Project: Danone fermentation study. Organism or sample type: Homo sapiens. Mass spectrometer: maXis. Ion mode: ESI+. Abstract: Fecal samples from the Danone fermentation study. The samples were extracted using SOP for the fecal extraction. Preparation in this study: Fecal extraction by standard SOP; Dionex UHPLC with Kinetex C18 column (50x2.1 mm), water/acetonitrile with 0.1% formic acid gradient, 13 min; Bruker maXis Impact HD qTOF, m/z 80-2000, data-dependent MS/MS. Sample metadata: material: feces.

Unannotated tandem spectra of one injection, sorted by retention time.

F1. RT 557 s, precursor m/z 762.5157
strong (>30%): 762.5191
medium (5-30%): 81.0331 87.0441 99.0812 101.0694 101.0953 117.0899 157.1232 175.1339 206.1395 244.1754 313.2010 351.2260 363.9135 371.2368 447.2971 467.3084 505.3305 525.3486 679.4632 737.5033 759.5576 760.0323 760.5401 760.9312

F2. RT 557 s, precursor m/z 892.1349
strong (>30%): 117.0919 157.1222 175.1320 186.1235 215.1477 233.1773 244.1660 273.1875 291.2162 563.3723 889.6657
medium (5-30%): 81.0318 99.0802 101.0951 115.0742 159.1364 185.1176 234.1786 302.7123 331.2334 349.2562 389.2652 445.2961 447.2948 476.8151 503.3208 505.3353 547.4186 561.3715 621.4177 679.4616 735.4891 737.4960 795.5391 853.5836 888.0958

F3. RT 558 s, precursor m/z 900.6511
strong (>30%): 900.6502
medium (5-30%): 101.0936 115.0719 117.0919 175.1308 186.1256 233.1734 331.2132 445.2857 447.2942 487.3185 505.3347 563.3693 564.3788 621.4221 622.4229 679.4541 735.4780 737.4977 738.5104 777.5645 795.5414 815.0311 853.5978 891.6387 896.6132 897.6713 898.1679 898.6074 898.6816
weak (<5%): 680.4655 814.5270 899.0680

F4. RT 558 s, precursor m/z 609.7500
strong (>30%): 609.7499
medium (5-30%): 81.0306 117.0890 186.1214 267.1819 438.3006 602.0892
weak (<5%): 87.0420 157.1179 175.1276 199.0151 244.1623 247.8209 266.8573 302.2035 389.2530 409.2706 429.2838 496.8308 582.4026 607.4633 607.5015

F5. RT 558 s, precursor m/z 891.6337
strong (>30%): 117.0902 175.1322 186.1236 215.1453 233.1731 244.1665 273.1884 302.2091
medium (5-30%): 81.0305 87.0447 99.0796 101.0957 115.0730 118.0937 157.1214 234.1783 235.1579 291.2177 293.2056 331.2257 331.7286 360.2526 389.2598 418.2886 447.2950 505.3383 505.8599 563.3800 621.4234 679.4572 737.5024 795.5463 887.5944 888.0957 888.6031 889.6672

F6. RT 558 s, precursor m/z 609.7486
strong (>30%): 609.7458
medium (5-30%): 186.1271 273.1865
weak (<5%): 81.0318 99.0800 101.0720 117.0919 183.0983 215.1470 228.8202 233.1740 244.1616 247.8284 248.1673 267.1445 267.1751 286.8561 325.2154 383.8385 389.2460 423.3643 447.2869 505.3326 516.3522 561.1755 606.4902 607.4087 607.5010

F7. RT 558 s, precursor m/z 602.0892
strong (>30%): 117.0906 215.1467 319.1862
medium (5-30%): 157.1213 175.1364 185.1177 186.1238 204.1514 233.1720 244.1640 247.1595 247.8341 261.1209 273.1860 305.8734 317.1674 320.1945 331.2276 363.9153 387.2336 389.2566 409.2698 443.3449 447.2915 448.2994 495.3463 505.3408 561.8159 563.3702 564.3728 584.8841 599.4153 599.7397 600.4538

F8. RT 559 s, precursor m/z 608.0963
strong (>30%): 87.0439 117.0908 137.1068 157.1071 186.1266 228.8161 244.1584 247.8295 255.1642 267.1743 302.2043 319.1749 320.1873 321.1880 447.2867 604.4474 605.4225 605.4678 608.0974

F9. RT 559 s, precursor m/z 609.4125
strong (>30%): 609.4139
medium (5-30%): 81.0315 99.0793 117.0922
weak (<5%): 87.0422 115.0759 186.1254 229.1572 233.1743 244.1664 247.8257 248.1625 267.1761 267.8513 273.1860 287.1928 302.2084 305.8719 313.1920 331.2251 380.7397 389.2522 487.3206 496.3352 525.3487 563.3829 606.4261 606.4796 607.7612

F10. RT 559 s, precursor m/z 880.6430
strong (>30%): 101.0962 117.0909 175.1324 233.1744 262.1975
medium (5-30%): 87.0429 99.0800 108.0841 115.0743 118.0957 133.0849 157.1212 158.1246 159.1358 166.1255 186.1244 203.1259 204.1527 262.7049 282.2140 291.2210 291.7195 292.2212 320.2420 349.2617 367.2639 407.3004 465.3356 483.3534 603.4132 657.4701 877.6747 878.1072 878.6062 878.6893 878.9501

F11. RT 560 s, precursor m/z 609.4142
strong (>30%): 609.4139
medium (5-30%): 117.0908 186.1279 267.1775 545.3626
weak (<5%): 115.0761 157.1059 175.1368 215.1479 228.8119 233.1747 244.1692 247.8297 273.2032 313.2050 389.2517 447.2945 496.3317 563.3760 575.9490 602.0872 607.3778 607.4281

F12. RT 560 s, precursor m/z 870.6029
strong (>30%): 87.0439 870.6046
medium (5-30%): 81.0298 89.0524 99.0830 117.0881 159.1429 165.1126 175.1295 186.1256 200.1272 203.1295 207.1228 280.2667 298.2804 304.2137 309.2750 583.3973 593.2803 692.6364 710.6145 710.6649 711.6803 712.6642 820.5588 849.5883 850.0732 850.5629 867.5571 867.6208 868.1229 868.6268
weak (<5%): 262.2557 389.2600 564.3714 785.5267

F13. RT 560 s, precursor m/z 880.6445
strong (>30%): 101.0972 115.0748 117.0914 175.1329 233.1743 291.2143 877.6755
medium (5-30%): 87.0460 99.0817 108.0876 118.0960 137.1083 157.1214 166.1266 168.0632 176.1381 195.1477 200.1206 204.1523 206.1401 215.2660 231.1622 262.1971 273.1998 320.2387 320.7469 349.2595 349.7599 407.2975 465.3408 581.4252 680.4581 735.4865 878.6636 878.9509 879.1140

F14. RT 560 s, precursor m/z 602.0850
strong (>30%): 81.0295 115.0765 117.0912 175.1319 215.1420 233.1804 248.1642 267.1784 273.1972 302.2094 319.1857 380.2489 389.2440 438.2867 438.7926 447.2982 467.3107 599.4484 600.4393
medium (5-30%): 101.0961 108.0879 157.1185 228.8171 243.1611 244.1654 247.8273 255.1602 351.7294 379.2426 387.2311 411.3582 429.2771 443.3483 444.3566 563.3832 600.0627

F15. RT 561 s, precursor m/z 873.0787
strong (>30%): 870.1030 873.0828
medium (5-30%): 87.0437 692.6512 710.6653 711.6579 849.5754 850.0686 870.6042 871.1048
weak (<5%): 81.0300 101.0962 117.0921 118.0943 145.0858 175.1342 203.1334 207.1230 233.1678 244.1646 258.1636 262.2518 280.2635 287.1855 309.2808 345.2357 417.2434 525.8447 693.6612 707.4457 712.6685 836.5684 850.5918 851.5689 868.6328 870.7003

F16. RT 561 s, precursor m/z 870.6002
strong (>30%): 87.0437 870.6007
medium (5-30%): 175.1300 203.1283 233.1751 262.2566 309.2788 345.2326 545.3631 692.6426 692.6636 693.6537 710.6642 711.6631 820.5599 821.0559 849.5724 850.0726 850.5751 851.0719 867.5491 867.6309 868.1168 868.6385
weak (<5%): 117.0771 117.0926 262.1821 280.2583 372.2242 738.5189 765.5253 786.0417 787.0267 816.8875 826.5780 866.5901

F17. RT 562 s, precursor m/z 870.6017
strong (>30%): 87.0442 849.5774 850.0760 870.6043
medium (5-30%): 81.0320 99.0818 115.0718 117.0893 137.1027 145.0842 157.1237 183.0591 203.1265 207.1203 233.1801 258.1678 291.2162 309.2783 365.1418 467.3129 515.3145 533.3264 593.2607 661.4480 692.6522 710.6653 711.6747 820.5244 821.0654 827.0933 850.5687 851.0792 867.6215 868.1226 868.5648 868.6317

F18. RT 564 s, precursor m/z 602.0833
strong (>30%): 117.0898 175.1345 186.1224 247.8295 389.2536 447.2914 599.4648
medium (5-30%): 81.0306 99.0791 113.0937 125.1380 137.1078 157.1072 206.1396 215.1456 228.8218 247.1550 267.1783 273.1836 302.7078 305.8717 313.2007 317.1741 319.1799 331.2325 380.2413 409.2687 438.2916 467.3163 505.3417 524.3369 525.3442 563.3803 599.4255 599.7289 600.4673

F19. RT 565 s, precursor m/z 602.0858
strong (>30%): 81.0309 101.0972 117.0925 166.1278 175.1341 186.1237 215.1453 215.1700 228.8213 248.1654 267.1821 273.1876 286.8596 302.2072 319.1870 331.2143 380.2423 380.7427 389.2596 409.2637 411.3661 438.2887 447.2917 467.3116 505.3394 583.3936 599.4087 599.4656 600.0663 600.4789
medium (5-30%): 99.0803 137.1085 158.1254 233.1734 317.1793 600.4133

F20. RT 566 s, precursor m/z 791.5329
strong (>30%): 789.5593 791.5367
medium (5-30%): 87.0450 99.0804 117.0894 157.1200 206.1417 227.1992 235.1645 264.1766 293.2104 322.2288 479.3733 480.3724 622.4376 739.5187 747.4820 768.5295 769.0435 787.5413 788.0589 788.5540 789.0623
weak (<5%): 100.0853 177.1262 181.1393 239.2424 337.1236 418.2913 424.1773 522.3830 762.9917

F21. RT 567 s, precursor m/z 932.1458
strong (>30%): 930.6362 932.1486
medium (5-30%): 117.0935 929.1659 929.6675 930.1682
weak (<5%): 76.0735 80.0594 81.0305 87.0397 99.0791 101.0700 115.0717 133.0848 169.0520 175.1316 233.1805 271.1490 282.0525 282.9136 331.2119 443.7861 447.2902 464.9387 590.4388 595.4683 650.4647 675.4005 689.4145 765.5827 830.0037 844.0668 903.1503 924.4100 928.6526 929.5635

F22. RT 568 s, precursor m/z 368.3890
strong (>30%): 366.1417 368.3884
weak (<5%): 85.0970 88.8688 89.0618 103.0983 137.1311 149.1209 173.1674 195.1189 217.2024 220.1705 225.1819 228.8810 243.1016 258.7922 325.1841 326.1936 331.1726 334.7471 350.3467 351.2847 365.1349 366.0285 366.2282 366.3032 366.7979

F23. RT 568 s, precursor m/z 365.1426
strong (>30%): 105.0301 145.0850 243.1018 300.1604 329.2500

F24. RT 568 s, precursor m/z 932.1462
strong (>30%): 932.1465
medium (5-30%): 929.1683 929.6837 930.1655 930.6362
weak (<5%): 87.0423 117.0900 133.1032 175.1321 215.1428 233.1750 291.2103 367.9766 445.2950 447.2932 463.0425 503.3195 505.3401 506.3295 563.3947 621.4078 653.5477 793.5367 795.5598 796.5618 880.2691 880.6166 880.9552 906.4698 911.6210 927.6629 928.1734 928.6494 929.7625 930.3945 930.5072

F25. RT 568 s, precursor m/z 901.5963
strong (>30%): 899.6270 901.6003
medium (5-30%): 87.0443 117.0904 878.5930 879.0943 898.6283 899.1306
weak (<5%): 81.0306 99.0800 115.0734 175.1306 229.1453 258.1642 313.1992 427.2954 505.3427 506.2960 506.3402 588.5530 622.4256 735.4390 737.4963 841.6032 841.8983 849.5714 856.0982 879.5999 880.1023 897.6402 897.9716 898.1708 899.2771 899.5165 899.7203 899.9459

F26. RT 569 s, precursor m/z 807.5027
strong (>30%): 337.1057 493.3864 494.3934
medium (5-30%): 338.1170 381.2603 804.0843 804.5759 805.5350
weak (<5%): 87.0442 99.0796 117.0913 137.1316 157.1201 175.1330 200.1205 230.1463 260.1309 269.1426 291.2291 339.1165 376.2722 382.2659 438.3069 493.2978 494.3335 495.3994 496.3971 603.3815 603.4217 678.5338 706.9013 732.5289 803.5491 803.5939 805.0698 805.6460

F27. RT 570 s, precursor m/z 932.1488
strong (>30%): 932.1475
medium (5-30%): 929.1658 929.6703 930.1674 930.6367
weak (<5%): 101.0751 117.0900 175.1348 233.1750 273.1869 340.2349 349.2470 389.2509 447.2947 505.3344 563.3676 564.3821 621.4187 622.4340 677.4539 679.4640 680.4597 737.5008 795.5429 796.5453 851.5814 853.5724 854.5772 880.6024 912.6453 913.6378 928.1634 928.6578 929.7336 930.3444 930.5455

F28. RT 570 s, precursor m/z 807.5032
strong (>30%): 337.1066 493.3861 494.3883
medium (5-30%): 87.0427 302.2075 331.2237 338.1162 381.2642 495.4001 785.5302 803.5864 804.0778 804.5779 805.5374
weak (<5%): 101.0878 184.0792 229.1520 262.2335 270.1446 291.2209 293.7156 309.0763 327.2100 331.1819 350.2642 382.2726 475.2242 494.3248 545.3630 560.3666 728.0257 735.5370 803.5513 805.0980 805.3967 805.6568

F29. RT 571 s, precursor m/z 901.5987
strong (>30%): 899.1203 901.5996
medium (5-30%): 87.0439 878.5933 899.6218
weak (<5%): 81.0313 88.0471 99.0789 117.0905 145.0848 175.1323 200.1233 203.1270 229.1374 233.1744 261.1693 273.1806 679.4439 735.4866 736.5536 841.9216 842.5968 849.5854 856.0669 879.0961 879.6113 880.1099 897.6309 897.9480 898.1592 898.6498 898.7094 898.9482 899.2781 899.7036 899.9997

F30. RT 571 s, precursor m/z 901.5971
strong (>30%): 899.6230 901.6010
medium (5-30%): 87.0444 878.6016 879.0960 899.1229
weak (<5%): 81.0318 101.0987 117.0890 145.0829 157.1225 175.1337 203.1266 233.1726 258.1659 287.1859 417.2440 737.5192 841.9122 842.2613 849.5631 850.0740 879.5920 880.0986 881.5836 892.1420 897.5886 897.6495 898.1566 898.2950 898.6264 898.9100 898.9876 899.2740 899.9856 900.0459

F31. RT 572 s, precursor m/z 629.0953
strong (>30%): 629.0954
medium (5-30%): 117.0909 186.1227
weak (<5%): 81.0318 215.1474 227.8131 233.1694 244.1681 247.8334 248.1677 255.1614 267.1793 267.8527 286.8621 302.2081 305.8725 317.1730 331.2129 363.9153 438.2881 447.3012 467.3095 505.3434 563.3798 621.4226 625.5002 626.4997 626.5563 627.1292 627.4445 627.5126

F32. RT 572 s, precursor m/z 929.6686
strong (>30%): 929.6711
medium (5-30%): 87.0433 99.0799 101.0958 117.0898 157.1060 157.1215 175.1327 233.1695 331.2112 418.2963 445.2769 447.2933 505.3290 563.3746 564.3851 619.4042 621.4185 622.4277 679.4584 680.4597 737.4991 738.4991 795.5341 796.5463 853.5858 880.6265 911.6291 920.6491 926.7147 927.1957 927.7011 928.1570
weak (<5%): 273.1831 329.1943 843.5536

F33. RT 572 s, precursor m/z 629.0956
strong (>30%): 629.0963
medium (5-30%): 286.8588 625.5013
weak (<5%): 81.0297 99.0807 117.0919 157.1177 175.1342 186.1239 215.1441 233.1757 244.1672 247.8290 267.1776 273.1871 305.8686 317.1752 325.2180 331.2210 389.2532 438.2865 447.2919 467.3158 505.3403 563.3726 621.4191 626.4449 626.5038 627.1042 627.4565

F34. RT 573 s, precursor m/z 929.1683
strong (>30%): 929.1686
medium (5-30%): 87.0429 115.0767 117.0901 157.1031 157.1247 175.1315 215.1433 233.1755 244.1712 313.1970 331.2355 389.2485 447.2897 505.3327 506.3377 563.3718 564.3900 621.4207 679.4620 680.4623 737.5057 738.5206 795.5375 797.5526 851.5634 853.5807 853.6162 854.5859 855.5979 903.6268 911.6205 920.6656 926.6831 927.1897

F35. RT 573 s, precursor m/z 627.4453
strong (>30%): 101.0963 157.1216 186.1238 244.1629 247.8304 267.1749 273.1866 317.1717 389.2532 505.3331 563.3782 621.4179 625.5048 627.4532
medium (5-30%): 81.0295 117.0900 157.1055 175.1341 233.1760 318.1724 329.1955 380.2422 409.2635 447.2979 448.2970 467.3032 564.3839 583.3959 625.4121

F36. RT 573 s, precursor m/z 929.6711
strong (>30%): 929.6698
medium (5-30%): 87.0428 99.0827 115.0767 117.0909 157.1067 175.1324 186.1243 389.2528 447.2923 505.3386 506.3398 563.3768 621.4179 622.4151 679.4658 680.4661 737.5090 738.5002 795.5478 796.5481 853.5825 911.6162 926.6813 927.2020 927.6868 928.1552
weak (<5%): 233.1754 273.1877 291.2181 371.2449 487.3255 564.3759 677.4420 854.5984 921.1586

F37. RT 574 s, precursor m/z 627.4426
strong (>30%): 117.0917 186.1258 267.1798 317.1716 447.3007 505.3354 625.5014
medium (5-30%): 81.0296 157.1030 157.1209 175.1314 244.1643 247.8253 248.1607 273.1634 273.1821 305.8723 313.1984 325.2190 389.2507 467.3121 496.3312 563.3740 621.4151 621.7748 625.3878 627.4465

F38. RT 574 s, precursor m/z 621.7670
strong (>30%): 81.0313 99.0809 117.0904 175.1334 186.1241 215.1470 233.1766 244.1692 247.8314 248.1656 267.1763 273.1856 302.2068 305.8755 380.2484 389.2534 409.2652 438.2883 438.7905 447.2899 467.3118 496.3386 505.3319 563.3823 618.7410 619.0857 619.3685 619.4288 619.5211
medium (5-30%): 101.0981 157.1022 157.1236 227.1991 325.2175 331.2315 410.2696

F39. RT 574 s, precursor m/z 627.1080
strong (>30%): 117.0910 175.1304 186.1230 247.8309 267.1757 317.1726 389.2539 447.2913 563.3780 621.4265 625.5026
medium (5-30%): 87.0434 215.1475 228.8195 233.1789 244.1639 273.1905 286.8577 302.7135 305.8648 325.2206 331.2066 379.2364 401.1303 409.2663 438.2901 445.2734 505.3324 622.4238

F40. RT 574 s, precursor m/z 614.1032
strong (>30%): 108.0869 117.0900 137.1057 175.1328 233.1747
medium (5-30%): 81.0305 87.0444 99.0790 115.0744 157.1207 158.1221 166.1279 177.1161 177.1357 186.1209 195.1474 195.8054 196.1415 204.1567 215.1439 244.1641 273.1919 291.2311 309.2745 349.2590 360.2605 447.2896 503.3195 563.3789 611.3797 611.4172 611.4776 611.5151 611.8824 612.4049 612.4857
